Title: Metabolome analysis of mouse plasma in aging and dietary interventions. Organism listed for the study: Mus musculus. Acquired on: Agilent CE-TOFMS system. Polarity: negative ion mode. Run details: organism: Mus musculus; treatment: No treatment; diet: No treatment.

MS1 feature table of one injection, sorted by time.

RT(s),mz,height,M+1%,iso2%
1644,62.027,2.5e3,-,-
1644,121.709,1.7e3,-,-
1645,121.497,1.9e3,-,-
1645,121.946,1.4e3,-,-
1646,58.857,4.3e3,-,-
1646,123.994,1.9e3,-,-
1646,73.030,1.4e3,-,-
1646,119.943,7.5e3,-,-
1646,121.164,2.7e3,-,-
1648,119.880,8.3e3,-,-
1649,61.114,3.0e3,-,-
1650,60.370,5.2e3,-,-
1650,92.214,3.4e3,-,-
1650,118.591,2.0e3,-,-
1650,118.629,1.9e3,-,-
1651,60.736,3.2e3,-,-
1651,121.458,2.0e3,-,-
1651,61.793,1.6e3,-,-
1651,155.005,1.6e3,-,-
1651,61.917,1.5e3,-,-
1652,120.870,2.8e3,-,-
1652,118.870,1.7e3,-,-
1652,121.497,1.9e3,-,-
1654,118.338,2.3e3,-,-
1654,120.640,3.6e3,-,-
1655,92.191,3.7e3,-,-
1655,61.583,1.8e3,-,-
1656,60.846,2.9e3,-,-
1656,144.991,1.8e3,-,-
1657,118.692,1.8e3,-,-
1657,155.000,1.4e3,-,-
1659,60.573,3.7e3,-,-
1659,60.628,3.8e3,-,-
1659,60.709,3.4e3,-,-
1659,62.086,1.4e3,-,-
1660,118.971,1.7e3,-,-
1661,60.293,5.5e3,-,-
1661,60.773,3.1e3,-,-
1661,118.249,2.2e3,-,-
1661,137.048,1.8e3,-,-
1661,61.200,2.3e3,-,-
1661,61.710,1.6e3,-,-
1661,96.970,1.6e3,-,-
1662,120.243,6.1e3,-,-
1662,58.839,4.3e3,-,-
1663,118.205,2.3e3,-,-
1663,61.346,2.1e3,-,-
1663,60.117,9.2e3,-,-
1663,157.039,5.3e3,-,-
1663,58.942,4.8e3,-,-
1665,121.279,2.2e3,-,-
1665,194.989,1.5e3,-,-
1665,60.121,9.5e3,-,-
1665,58.972,4.5e3,-,-
1665,120.843,2.8e3,-,-
1666,58.803,4.4e3,-,-
1667,60.167,7.2e3,-,-
1667,60.325,5.5e3,-,-
1667,62.028,2.5e3,-,-
1667,118.813,1.7e3,-,-
1668,120.435,4.8e3,-,-
1668,91.039,3.1e3,-,-
1668,77.023,1.8e3,-,-
1669,120.486,4.2e3,-,-
1669,61.090,3.2e3,-,-
1669,118.098,2.0e3,-,-
1669,92.549,1.5e3,-,-
1669,92.133,8.0e3,-,-
1669,118.161,2.2e3,-,-
1670,60.474,4.2e3,-,-
1670,61.272,2.3e3,-,-
1670,118.553,2.1e3,-,-
1671,60.637,3.7e3,-,-
1672,121.638,1.6e3,-,-
1672,121.715,1.6e3,-,-
1674,120.320,5.7e3,-,-
1675,92.147,7.9e3,-,-
1675,58.634,4.0e3,-,-
1675,118.098,2.0e3,-,-
1676,120.244,6.1e3,-,-
1676,118.857,1.8e3,-,-
1676,137.048,1.5e3,-,-
1677,58.714,4.3e3,-,-
1677,60.959,2.6e3,-,-
1677,61.519,1.8e3,-,-
1678,119.836,8.9e3,-,-
